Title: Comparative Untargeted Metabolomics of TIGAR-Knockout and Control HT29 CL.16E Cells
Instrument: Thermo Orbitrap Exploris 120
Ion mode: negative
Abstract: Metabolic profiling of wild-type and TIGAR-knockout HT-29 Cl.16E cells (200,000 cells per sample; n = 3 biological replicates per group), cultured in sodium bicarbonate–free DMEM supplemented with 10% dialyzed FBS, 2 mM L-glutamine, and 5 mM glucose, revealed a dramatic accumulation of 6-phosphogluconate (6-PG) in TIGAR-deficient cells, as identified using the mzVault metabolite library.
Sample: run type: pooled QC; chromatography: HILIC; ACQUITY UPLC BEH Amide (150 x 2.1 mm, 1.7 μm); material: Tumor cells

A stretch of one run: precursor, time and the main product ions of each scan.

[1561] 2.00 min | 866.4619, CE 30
|mass|Abund|
|---|---|
|94.9252|4|
|108.9020|36|
|135.9449|7|
|202.0788|100|
|203.0864|49|
|253.2184|5|
|279.2336|3|
|281.2487|14|
|327.2328|6|

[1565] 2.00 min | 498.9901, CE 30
|mass|Abund|
|---|---|
|140.9755|5|
|195.9762|4|
|202.0788|100|
|203.0861|51|

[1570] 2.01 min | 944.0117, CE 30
|mass|Abund|
|---|---|
|135.9452|6|
|184.9388|5|
|202.0788|100|
|203.0862|52|
|497.6573|6|
|498.9888|6|
|499.6581|7|
|515.9949|9|
|516.6598|9|
|517.3203|10|
|532.9971|5|
|550.6661|6|
|551.3304|5|
|551.9926|15|
|552.6578|9|
|569.6628|5|
|570.3300|5|
|570.9947|5|
|586.6667|5|
|587.3260|7|
|587.9960|7|
|588.6607|6|

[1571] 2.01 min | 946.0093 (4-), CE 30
|mass|Abund|
|---|---|
|202.0788|100|
|203.0865|77|
|624.6629|8|
|641.6690|11|
|642.9937|11|
|643.6620|9|
|644.3254|9|
|659.3312|12|
|659.9927|13|
|660.6630|12|
|661.3266|13|
|677.0042|11|
|677.6669|8|
|678.3354|11|
|679.0030|11|
|694.6693|9|
|695.3324|12|
|695.9960|16|
|696.3280|8|
|696.9956|8|
|697.3312|10|
|697.9985|9|

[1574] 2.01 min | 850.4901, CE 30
|mass|Abund|
|---|---|
|92.9280|94|
|94.9251|6|
|202.0788|100|
|203.0858|49|
|281.2495|3|
|498.9913|4|

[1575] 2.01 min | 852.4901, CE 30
|mass|Abund|
|---|---|
|92.9280|58|
|94.9251|67|
|108.9023|5|
|202.0788|100|
|203.0863|49|
|281.2506|4|

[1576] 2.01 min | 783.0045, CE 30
|mass|Abund|
|---|---|
|202.0788|100|
|203.0862|49|
|241.2170|6|
|253.2174|11|
|254.2215|3|
|255.2330|13|
|267.2331|18|
|268.2355|6|
|269.2493|4|
|281.2487|21|
|282.2513|6|

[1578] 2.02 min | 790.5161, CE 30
|mass|Abund|
|---|---|
|168.0432|8|
|202.0788|21|
|203.0861|11|
|224.0692|5|
|227.2016|4|
|251.2017|17|
|253.2173|73|
|254.2206|7|
|255.2329|26|
|277.2173|61|
|278.2207|9|
|279.2328|100|
|280.2361|10|
|281.2484|16|
|303.2336|3|
|305.2489|5|
|478.2942|4|
|480.3095|4|
|740.5226|6|

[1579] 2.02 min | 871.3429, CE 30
|mass|Abund|
|---|---|
|92.9282|4|
|110.8991|10|
|112.8960|7|
|140.9765|4|
|201.0710|3|
|202.0788|100|
|203.0866|51|
|281.2476|6|
|329.2475|7|

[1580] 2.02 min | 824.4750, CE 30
|mass|Abund|
|---|---|
|92.9279|100|
|94.9249|27|
|202.0788|62|
|203.0855|27|
|253.2176|5|
|281.2484|63|
|282.2519|48|
|283.2566|10|

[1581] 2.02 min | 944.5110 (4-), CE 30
|mass|Abund|
|---|---|
|202.0788|100|
|203.0853|75|
|587.3353|28|
|623.3345|32|
|623.9952|31|
|640.9970|45|
|641.6628|43|
|642.3229|36|
|657.9991|38|
|658.6669|44|
|659.3288|58|
|659.9994|44|
|661.3325|28|
|676.3251|32|
|676.9999|36|
|677.6672|28|
|693.3300|32|
|693.9989|42|
|694.6645|73|
|694.9987|30|
|695.3322|50|
|695.9938|44|

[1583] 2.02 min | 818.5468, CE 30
|mass|Abund|
|---|---|
|168.0432|6|
|202.0788|6|
|224.0692|4|
|253.2173|7|
|255.2330|13|
|277.2173|20|
|278.2209|5|
|279.2329|100|
|280.2363|10|
|281.2486|59|
|282.2519|8|
|303.2327|14|
|304.2366|5|
|305.2485|18|
|306.2519|3|
|506.3248|5|
|768.5519|5|

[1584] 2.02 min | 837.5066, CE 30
|mass|Abund|
|---|---|
|92.9281|23|
|108.9017|18|
|140.9760|20|
|142.9729|24|
|195.9772|11|
|202.0788|100|
|203.0861|48|
|253.2171|21|
|409.9879|11|
|436.4893|12|
|461.9910|14|
|462.9875|25|
|463.9873|15|
|488.4921|14|
|489.4921|15|
|490.4897|16|
|491.4908|10|
|497.6616|11|
|498.3222|12|
|498.9950|10|
|499.6556|10|
|515.9941|13|

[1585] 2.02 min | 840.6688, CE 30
|mass|Abund|
|---|---|
|94.9251|22|
|108.9020|88|
|110.8990|25|
|140.9762|10|
|142.9737|14|
|168.0439|10|
|202.0788|100|
|203.0865|50|
|224.0701|12|
|253.2173|65|
|254.2211|7|
|255.2331|53|
|257.2285|13|
|281.2488|54|
|282.2530|7|
|283.2436|19|
|301.2173|49|
|302.2215|10|
|327.2338|39|
|329.2495|13|
|463.9945|7|
|465.9836|8|

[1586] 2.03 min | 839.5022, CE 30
|mass|Abund|
|---|---|
|92.9280|22|
|94.9255|19|
|108.9020|49|
|110.8998|12|
|140.9759|18|
|142.9729|17|
|195.9765|11|
|202.0788|100|
|203.0864|49|
|253.2172|48|
|255.2334|21|
|281.2484|20|
|283.2430|11|
|301.2182|18|
|327.2332|26|
|462.9926|11|
|464.9871|20|
|490.4907|13|
|491.4899|14|
|498.9892|11|
|500.3223|10|
|516.9958|10|

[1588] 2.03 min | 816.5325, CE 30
|mass|Abund|
|---|---|
|110.8992|7|
|168.0432|12|
|202.0788|18|
|203.0863|9|
|224.0690|9|
|227.2016|6|
|253.2172|30|
|255.2329|56|
|256.2368|10|
|259.2427|6|
|277.2172|100|
|278.2210|10|
|279.2329|17|
|281.2486|58|
|282.2517|6|
|301.2170|26|
|302.2208|9|
|303.2328|91|
|304.2364|13|
|305.2481|23|
|480.3077|9|
|766.5353|6|

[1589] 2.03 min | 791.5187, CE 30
|mass|Abund|
|---|---|
|168.0430|5|
|202.0788|6|
|203.0862|3|
|224.0692|3|
|253.2172|100|
|255.2329|7|
|277.2173|6|
|279.2329|23|
|281.2485|71|
|478.2934|3|
|506.3247|4|
|742.5388|5|

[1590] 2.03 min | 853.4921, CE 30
|mass|Abund|
|---|---|
|92.9280|52|
|94.9251|100|
|96.9222|12|
|108.9028|7|
|110.8997|4|
|202.0788|67|
|203.0863|36|
|281.2492|6|
|327.2345|3|
|498.9953|5|
|500.9866|5|

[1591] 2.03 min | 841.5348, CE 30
|mass|Abund|
|---|---|
|94.9254|11|
|108.9019|37|
|110.8991|34|
|168.0441|12|
|171.1033|12|
|202.0788|100|
|203.0862|50|
|224.0696|6|
|253.2169|39|
|254.2218|9|
|255.2327|57|
|256.2380|9|
|257.2259|6|
|281.2485|49|
|282.2538|10|
|283.2410|16|
|301.2173|36|
|303.2325|35|
|327.2333|21|
|328.2385|7|
|329.2482|31|
|480.3097|8|

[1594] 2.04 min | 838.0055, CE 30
|mass|Abund|
|---|---|
|92.9279|32|
|94.9254|14|
|108.9020|24|
|140.9762|18|
|142.9730|21|
|195.9766|12|
|202.0788|100|
|203.0859|58|
|253.2173|22|
|461.9926|11|
|462.9890|24|
|463.9860|17|
|464.9841|9|
|488.4942|13|
|489.4915|14|
|490.4873|17|
|491.4896|17|
|498.3271|10|
|498.9897|15|
|499.6557|19|
|516.9941|11|
|517.9894|11|

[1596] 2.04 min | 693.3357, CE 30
|mass|Abund|
|---|---|
|87.9729|4|
|123.9492|5|
|140.9761|10|
|142.9731|8|
|195.9768|4|
|202.0788|100|
|203.0866|45|
|301.9813|4|
|353.9858|6|
|354.9867|12|
|355.9858|7|
|356.9842|6|
|406.9897|3|
|407.9858|4|
|408.9867|8|
|409.9876|5|
|434.4937|3|

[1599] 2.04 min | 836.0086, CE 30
|mass|Abund|
|---|---|
|92.9280|22|
|140.9759|22|
|142.9734|13|
|193.9798|10|
|195.9768|9|
|202.0788|100|
|203.0859|43|
|407.9870|8|
|434.4926|7|
|436.4877|8|
|460.9878|16|
|461.9896|18|
|462.9892|22|
|463.9861|14|
|487.4948|13|
|488.4923|15|
|489.4934|23|
|490.4902|12|
|497.6596|8|
|498.3246|9|
|513.9968|7|
|515.9946|11|

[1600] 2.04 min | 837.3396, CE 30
|mass|Abund|
|---|---|
|92.9280|32|
|94.9254|12|
|108.9023|11|
|140.9759|23|
|142.9733|18|
|195.9769|12|
|202.0788|100|
|203.0859|43|
|253.2178|13|
|436.4895|10|
|437.4883|12|
|461.9927|17|
|462.9886|21|
|463.9861|14|
|464.9885|14|
|488.4855|15|
|489.4890|16|
|490.4874|15|
|491.4863|12|
|498.9889|18|
|515.9947|10|
|517.9893|11|

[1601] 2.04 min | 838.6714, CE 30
|mass|Abund|
|---|---|
|92.9281|25|
|94.9253|21|
|108.9018|33|
|140.9763|18|
|142.9731|18|
|193.9800|9|
|195.9772|9|
|202.0788|100|
|203.0863|51|
|253.2169|29|
|283.2438|8|
|435.4889|8|
|437.4874|11|
|461.9922|10|
|462.9917|20|
|463.9862|14|
|464.9866|12|
|489.4922|11|
|490.4894|16|
|491.4889|13|
|515.9947|12|
|517.9880|15|

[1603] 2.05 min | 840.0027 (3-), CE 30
|mass|Abund|
|---|---|
|202.0788|29|
|203.0862|21|
|253.2169|79|
|255.2326|62|
|257.2280|14|
|281.2485|54|
|283.2433|34|
|301.2168|85|
|327.2324|100|
|329.2471|23|
|409.9859|12|
|410.6501|14|
|411.3162|17|
|411.9832|13|
|428.3180|18|
|428.9842|19|
|429.6493|14|
|480.3073|15|
|506.3241|14|
|517.9892|17|
|716.5266|13|
|790.5371|78|

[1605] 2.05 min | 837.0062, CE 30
|mass|Abund|
|---|---|
|92.9280|31|
|140.9755|20|
|142.9728|18|
|193.9808|9|
|195.9765|10|
|202.0788|100|
|203.0862|45|
|409.9893|10|
|435.4900|9|
|437.4875|10|
|461.9889|14|
|462.9883|33|
|463.9864|15|
|464.9853|10|
|488.4900|15|
|489.4912|24|
|490.4892|14|
|491.4913|13|
|497.6641|10|
|498.9907|13|
|515.9934|13|
|516.9935|10|

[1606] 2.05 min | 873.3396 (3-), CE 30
|mass|Abund|
|---|---|
|202.0788|100|
|203.0864|66|
|408.6547|6|
|409.3223|13|
|409.9884|9|
|426.3212|13|
|426.9890|17|
|427.6552|10|
|428.3236|19|
|428.9861|11|
|443.9858|6|
|444.6591|7|
|445.3214|12|
|445.9885|20|
|446.6549|16|
|461.9932|6|
|462.9919|12|
|481.9783|6|
|498.9972|7|
|543.5020|6|
|596.5064|10|
|1055.8301|7|

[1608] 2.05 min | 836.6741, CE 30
|mass|Abund|
|---|---|
|92.9280|100|
|140.9758|61|
|142.9731|62|
|195.9761|26|
|202.0788|99|
|203.0862|47|
|409.9851|25|
|435.4862|27|
|436.4876|29|
|460.9911|34|
|461.9895|49|
|462.9899|74|
|463.9885|43|
|488.4915|59|
|489.4906|62|
|490.4886|45|
|491.4852|28|
|498.3251|32|
|498.9921|30|
|514.9937|27|
|515.9919|39|
|516.9905|27|

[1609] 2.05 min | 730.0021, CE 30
|mass|Abund|
|---|---|
|87.9728|5|
|125.9474|4|
|140.9764|7|
|142.9733|5|
|202.0552|6|
|202.0788|100|
|203.0860|48|
|241.2172|5|
|253.2167|18|
|254.2221|5|
|255.2334|10|
|267.2331|17|
|281.2492|19|
|355.9838|4|
|356.9834|7|
|407.9934|5|
|408.9881|5|
|409.9892|6|
|436.4874|5|
|461.9923|4|
|463.9904|5|
|489.4947|4|

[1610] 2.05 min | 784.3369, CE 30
|mass|Abund|
|---|---|
|92.9282|5|
|140.9763|7|
|142.9732|9|
|197.9755|4|
|202.0788|100|
|202.1015|5|
|203.0855|43|
|253.2197|6|
|255.2331|8|
|256.2370|6|
|267.2334|12|
|268.2355|4|
|281.2495|12|
|282.2542|9|
|283.2607|6|
|408.9858|8|
|409.9866|6|
|436.4901|5|
|461.9953|5|
|462.9917|4|
|463.9909|9|
|464.9881|5|

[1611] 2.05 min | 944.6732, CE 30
|mass|Abund|
|---|---|
|202.0788|100|
|203.0863|45|
|497.6600|12|
|498.3309|13|
|498.9884|23|
|500.3192|18|
|515.9918|19|
|516.6591|18|
|517.3260|16|
|517.9866|22|
|534.3234|15|
|551.3295|17|
|551.9918|38|
|552.6568|27|
|553.3223|22|
|553.9919|17|
|569.6643|12|
|570.3290|21|
|586.6656|12|
|587.9916|20|
|588.6641|15|
|589.3262|13|

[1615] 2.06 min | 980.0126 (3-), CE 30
|mass|Abund|
|---|---|
|202.0788|100|
|203.0861|70|
|281.8751|8|
|444.6569|11|
|462.3273|13|
|480.6618|20|
|481.3251|18|
|481.9935|13|
|497.6608|26|
|498.3217|47|
|498.9896|49|
|499.3201|11|
|499.6561|28|
|499.9811|8|
|500.3193|10|
|515.9936|9|
|516.6638|11|
|517.3309|11|
|517.9882|8|
|2426.2520|8|
|2502.5442|8|
|2744.5085|8|

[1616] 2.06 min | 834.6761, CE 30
|mass|Abund|
|---|---|
|87.9725|4|
|92.9285|4|
|140.9764|9|
|142.9736|6|
|152.9968|5|
|202.0788|100|
|203.0859|48|
|281.2486|5|
|283.2655|9|
|407.9901|6|
|434.4908|6|
|459.9962|3|
|460.9942|7|
|461.9921|8|
|462.9868|4|
|463.9926|3|
|487.4931|6|
|488.4949|8|
|489.4932|7|
|496.9967|4|
|497.6633|4|
|513.9876|3|

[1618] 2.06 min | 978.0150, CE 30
|mass|Abund|
|---|---|
|140.9760|15|
|142.9732|13|
|202.0788|100|
|203.0865|50|
|407.9930|10|
|408.6552|19|
|409.9884|12|
|425.6544|23|
|426.3211|28|
|426.9882|46|
|427.6544|26|
|428.3199|19|
|443.3236|19|
|443.9905|27|
|444.6550|37|
|445.3212|22|
|445.9843|16|
|461.6560|18|
|462.3207|20|
|462.9870|21|
|480.6574|11|
|596.4976|14|

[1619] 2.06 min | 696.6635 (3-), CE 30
|mass|Abund|
|---|---|
|202.0788|100|
|202.1017|6|
|203.0863|53|
|253.2171|29|
|356.9843|8|
|357.9824|5|
|383.4865|11|
|408.9933|6|
|409.9875|10|
|410.9857|12|
|411.9865|7|
|436.4867|16|
|437.4876|12|
|438.4861|11|
|439.4777|5|
|462.9935|10|
|463.9887|8|
|464.4766|6|
|464.9877|10|
|465.9839|5|
|490.4906|7|
|646.4866|9|

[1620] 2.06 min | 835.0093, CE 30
|mass|Abund|
|---|---|
|123.9496|4|
|140.9761|10|
|142.9735|5|
|193.9805|5|
|195.9767|5|
|201.0717|4|
|202.0788|100|
|203.0855|46|
|281.2497|6|
|283.2631|6|
|407.9867|4|
|436.4864|4|
|460.9940|7|
|461.9919|8|
|462.9888|7|
|487.4949|8|
|488.4921|7|
|489.4896|7|
|496.9961|5|
|497.6595|4|
|514.9918|5|
|515.9969|7|

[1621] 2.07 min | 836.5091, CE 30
|mass|Abund|
|---|---|
|92.9279|21|
|140.9758|16|
|142.9736|13|
|195.9768|6|
|202.0788|100|
|203.0865|49|
|408.9880|6|
|436.4904|8|
|460.9933|9|
|461.9905|15|
|462.9905|13|
|463.9902|10|
|464.9878|6|
|479.9917|7|
|488.4961|13|
|489.4936|9|
|490.4904|12|
|497.6613|8|
|498.3234|7|
|498.9906|10|
|514.9932|7|
|515.9934|7|

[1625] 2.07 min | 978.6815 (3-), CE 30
|mass|Abund|
|---|---|
|202.0788|100|
|203.0869|77|
|443.9917|13|
|479.3287|12|
|479.9911|17|
|480.6580|13|
|481.3257|17|
|481.9905|9|
|496.9967|22|
|497.3142|6|
|497.6600|27|
|498.3241|36|
|498.9907|18|
|499.6586|19|
|500.3261|13|
|500.6389|7|
|515.9938|11|
|1734.9480|7|
|1783.1797|8|
|1846.4926|8|
|2622.4109|8|
|2818.2781|8|

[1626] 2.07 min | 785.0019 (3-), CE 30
|mass|Abund|
|---|---|
|202.0788|100|
|202.1011|5|
|203.0865|63|
|269.2476|5|
|391.6513|6|
|409.9884|6|
|435.4837|5|
|436.4865|6|
|461.9898|6|
|462.9948|6|
|463.9882|10|
|464.9981|5|
|491.4910|5|
|500.3196|6|
|515.9949|5|
|516.9947|4|
|517.3192|5|
|517.9927|6|
|732.5656|7|
|959.3772|5|
|1985.0750|5|
|2206.3806|6|

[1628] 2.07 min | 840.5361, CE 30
|mass|Abund|
|---|---|
|92.9281|9|
|94.9251|25|
|108.9019|100|
|110.8991|30|
|140.9759|10|
|142.9729|13|
|168.0432|12|
|202.0788|22|
|203.0859|10|
|224.0696|9|
|253.2173|63|
|254.2204|11|
|255.2330|55|
|257.2276|11|
|281.2486|49|
|283.2427|21|
|301.2173|48|
|327.2330|40|
|329.2484|16|
|464.9861|13|
|465.9850|8|
|491.4872|9|

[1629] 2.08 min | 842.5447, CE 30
|mass|Abund|
|---|---|
|108.9020|12|
|110.8991|50|
|168.0437|9|
|171.1035|10|
|202.0788|100|
|203.0866|45|
|224.0699|7|
|253.2172|21|
|254.2213|6|
|255.2329|46|
|256.2374|10|
|257.2290|7|
|281.2483|44|
|282.2527|7|
|301.2167|23|
|302.2214|6|
|303.2326|45|
|327.2352|10|
|328.2365|5|
|329.2484|47|
|480.3084|9|
|792.5646|4|

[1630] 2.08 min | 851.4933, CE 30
|mass|Abund|
|---|---|
|92.9281|100|
|94.9251|39|
|202.0788|55|
|203.0868|25|
|253.2184|3|
|281.2507|4|
|498.9936|4|
|499.6591|5|
|500.3228|5|

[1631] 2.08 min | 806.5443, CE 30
|mass|Abund|
|---|---|
|168.0440|6|
|201.0704|3|
|202.0788|84|
|203.0863|33|
|253.2184|9|
|255.2341|4|
|267.2328|73|
|268.2382|7|
|279.2323|21|
|280.2373|4|
|281.2485|100|
|282.2523|11|
|305.2508|3|
|492.3487|4|
|756.5714|6|

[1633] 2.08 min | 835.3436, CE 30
|mass|Abund|
|---|---|
|92.9280|69|
|140.9758|81|
|142.9728|51|
|202.0788|100|
|203.0856|51|
|281.2487|47|
|283.2654|42|
|407.9877|31|
|434.4897|32|
|435.4886|47|
|460.9910|67|
|461.9906|76|
|462.9892|73|
|463.9872|35|
|487.4941|39|
|488.4915|62|
|489.4912|64|
|490.4894|32|
|497.6585|46|
|498.3240|33|
|514.9915|34|
|515.9922|51|

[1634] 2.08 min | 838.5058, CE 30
|mass|Abund|
|---|---|
|87.9730|8|
|92.9280|24|
|94.9251|15|
|108.9019|28|
|140.9760|19|
|142.9725|17|
|195.9770|8|
|202.0788|100|
|203.0857|51|
|253.2172|28|
|437.4881|10|
|462.9873|19|
|463.9842|13|
|464.9873|14|
|465.9875|9|
|490.4908|16|
|491.4866|15|
|492.4897|8|
|498.9892|9|
|499.6571|11|
|516.9871|9|
|517.9892|13|

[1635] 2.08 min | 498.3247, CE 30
|mass|Abund|
|---|---|
|70.9461|8|
|87.9727|7|
|125.9460|5|
|140.9761|7|
|142.9731|9|
|171.9843|4|
|193.9790|7|
|195.9762|11|
|197.9726|4|
|202.0788|100|
|202.1020|6|
|203.0863|53|
|248.9806|4|
|301.9822|7|
|305.2490|5|

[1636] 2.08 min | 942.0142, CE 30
|mass|Abund|
|---|---|
|108.9021|4|
|135.9457|10|
|140.9763|7|
|184.9386|12|
|202.0788|100|
|202.1018|5|
|203.0858|47|
|426.3222|8|
|426.9970|4|
|496.9962|9|
|497.6642|6|
|498.3230|10|
|514.6656|5|
|515.3309|6|
|515.9953|7|
|550.6627|9|
|551.3312|10|
|551.9941|12|
|569.6664|5|
|585.9985|6|
|586.6631|7|
|587.3379|5|

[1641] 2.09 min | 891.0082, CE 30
|mass|Abund|
|---|---|
|108.9025|7|
|110.8997|4|
|135.9460|4|
|202.0788|100|
|202.1018|5|
|203.0857|48|
|373.2270|3|
|479.9941|7|
|481.3231|4|
|481.9862|4|
|497.6592|6|
|498.3282|8|
|498.9931|11|
|499.6584|8|
|515.9926|5|
|516.6567|5|
|517.3241|4|
|533.6690|4|
|534.9979|4|

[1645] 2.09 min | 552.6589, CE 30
|mass|Abund|
|---|---|
|59.0139|8|
|70.9462|4|
|78.9589|14|
|87.9727|3|
|140.0118|38|
|142.9733|4|
|149.1333|3|
|195.9760|3|
|196.0378|22|
|201.0675|3|
|202.0788|100|
|203.0861|45|
|229.1971|8|
|242.0443|20|
|283.2428|40|
|284.2472|6|
|327.2330|47|
|328.2369|8|

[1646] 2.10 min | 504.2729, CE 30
|mass|Abund|
|---|---|
|140.0119|8|
|202.0788|100|
|203.0868|45|
|241.0453|4|
|279.2329|58|
|280.2371|7|
|281.2493|5|
|311.2958|5|

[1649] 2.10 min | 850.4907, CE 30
|mass|Abund|
|---|---|
|92.9281|100|
|94.9253|9|
|202.0788|61|
|202.1017|3|
|203.0864|32|
|498.3247|5|
|498.9966|3|
|499.6595|5|

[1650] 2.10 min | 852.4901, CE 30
|mass|Abund|
|---|---|
|92.9279|88|
|94.9250|100|
|108.9027|8|
|135.9451|4|
|201.0728|3|
|202.0788|87|
|203.0859|45|
|281.2499|7|
|498.9931|5|
|499.6566|6|

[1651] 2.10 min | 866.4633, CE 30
|mass|Abund|
|---|---|
|92.9284|7|
|94.9252|7|
|108.9020|68|
|110.8993|7|
|135.9450|20|
|168.1505|3|
|202.0552|6|
|202.0788|100|
|203.0859|48|
|253.2180|7|
|279.2324|6|
|281.2490|18|
|327.2352|6|
|500.3197|4|

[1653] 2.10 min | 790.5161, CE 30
|mass|Abund|
|---|---|
|168.0431|8|
|202.0788|12|
|203.0865|6|
|224.0695|6|
|227.2016|4|
|251.2015|14|
|253.2173|76|
|254.2208|9|
|255.2329|27|
|256.2363|3|
|277.2173|69|
|278.2208|10|
|279.2329|100|
|280.2363|10|
|281.2485|15|
|305.2486|5|
|478.2928|5|
|480.3078|3|
|740.5234|6|

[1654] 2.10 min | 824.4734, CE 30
|mass|Abund|
|---|---|
|92.9280|100|
|94.9250|26|
|202.0788|56|
|203.0861|25|
|253.2177|6|
|281.2484|37|
|282.2519|29|
|283.2560|7|

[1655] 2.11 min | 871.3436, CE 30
|mass|Abund|
|---|---|
|92.9279|12|
|94.9252|4|
|108.9019|3|
|110.8989|19|
|112.8968|11|
|140.9765|6|
|201.0698|3|
|202.0788|100|
|203.0865|44|
|281.2499|10|
|282.2526|4|
|283.2663|3|
|329.2494|8|
|409.3243|3|
|488.4974|3|
|514.9964|3|

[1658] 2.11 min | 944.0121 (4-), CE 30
|mass|Abund|
|---|---|
|498.9893|40|
|622.6633|48|
|623.3289|48|
|623.9949|51|
|640.3322|82|
|640.9952|78|
|641.6624|82|
|642.3273|67|
|657.9990|58|
|658.6635|88|
|659.3298|100|
|659.9949|78|
|660.6599|42|
|675.6673|39|
|676.3336|62|
|676.9983|75|
|677.6624|72|
|693.3335|54|
|694.0001|88|
|694.6647|99|
|695.3312|98|
|695.9969|57|

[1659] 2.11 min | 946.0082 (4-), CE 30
|mass|Abund|
|---|---|
|202.0788|100|
|203.0862|70|
|606.3320|21|
|606.9962|24|
|623.9917|34|
|625.3292|26|
|642.3246|52|
|642.9951|28|
|643.6534|22|
|644.3292|22|
|658.6730|19|
|659.9968|28|
|660.6620|36|
|661.3248|28|
|677.0021|24|
|677.6580|28|
|679.6644|21|
|695.3303|32|
|695.6639|22|
|695.9948|38|
|696.6663|34|
|696.9905|30|

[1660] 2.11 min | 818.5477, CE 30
|mass|Abund|
|---|---|
|168.0438|6|
|202.0788|63|
|203.0863|29|
|224.0699|5|
|253.2161|7|
|255.2332|17|
|256.2374|3|
|277.2168|17|
|278.2219|7|
|279.2329|100|
|280.2367|10|
|281.2485|59|
|282.2521|8|
|303.2326|20|
|304.2347|9|
|305.2480|19|
|506.3271|6|
|768.5560|4|

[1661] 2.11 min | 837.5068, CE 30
|mass|Abund|
|---|---|
|87.9729|9|
|92.9280|23|
|108.9020|17|
|140.9760|18|
|142.9727|19|
|195.9768|9|
|202.0788|100|
|203.0860|44|
|253.2171|12|
|461.9922|11|
|462.9872|23|
|463.9900|18|
|464.9851|11|
|480.6543|9|
|488.4939|11|
|489.4902|17|
|490.4893|13|
|498.3263|9|
|498.9876|14|
|499.6593|13|
|515.9926|11|
|516.9944|10|
